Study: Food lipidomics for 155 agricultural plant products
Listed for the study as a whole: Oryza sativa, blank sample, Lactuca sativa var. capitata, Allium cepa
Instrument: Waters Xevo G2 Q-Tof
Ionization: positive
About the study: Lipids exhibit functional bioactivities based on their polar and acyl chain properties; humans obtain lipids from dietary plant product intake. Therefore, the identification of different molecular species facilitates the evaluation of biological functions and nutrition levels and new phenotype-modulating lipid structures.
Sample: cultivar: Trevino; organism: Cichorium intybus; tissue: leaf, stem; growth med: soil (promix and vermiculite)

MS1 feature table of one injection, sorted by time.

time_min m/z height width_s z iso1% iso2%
7.31 981.2765 9.9e2 4 - - -
7.31 760.5775 7.6e2 4 - - -
7.31 890.0444 7.2e2 5 2 104 -
7.31 903.7609 4.7e2 2 - - -
7.31 907.5365 4.2e2 2 - - -
7.31 715.5032 8.2e2 2 - - -
7.31 980.2600 7.2e2 5 - - -
7.31 169.1341 4.9e2 10 - - -
7.31 622.6649 4.8e2 2 - - -
7.31 856.7306 3.3e2 3 - - -
7.32 692.6343 1.5e3 2 1 60 -
7.32 170.1300 6.8e2 4 - - -
7.32 873.7183 5.3e2 2 - - -
7.32 915.5474 4.2e2 3 - - -
7.32 831.7219 7.6e2 1 - - -
7.32 691.5073 6.6e2 3 - - -
7.32 338.3438 4.9e2 8 - - -
7.32 794.7235 3.9e2 3 - - -
7.32 129.1009 3.1e2 5 - - -
7.32 873.5858 8.1e2 2 - - -
7.32 889.5405 6.9e2 4 - - -
7.32 724.6752 4.9e2 2 - - -
7.32 891.0607 4.1e2 2 - - -
7.32 907.7678 3.9e2 2 1 91 -
7.32 733.6135 3.8e2 2 - - -
7.32 167.0312 3.4e2 2 - - -
7.33 1038.8905 1.0e3 2 - - -
7.33 891.0425 6.1e2 3 - - -
7.33 580.5573 5.2e2 2 - - -
7.33 901.5300 4.5e2 8 2 108 -
7.33 871.7024 4.1e2 3 - - -
7.33 1449.9882 4.0e2 4 - - -
7.33 892.7501 3.5e2 2 - - -
7.33 908.7889 3.1e2 2 - - -
7.33 760.5921 3.1e2 3 - - -
7.33 716.5163 5.3e2 4 - - -
7.33 1462.9728 5.0e2 4 - - -
7.33 543.4811 4.4e2 2 - - -
7.33 905.7646 4.0e2 4 - - -
7.33 757.8995 3.6e2 3 - - -
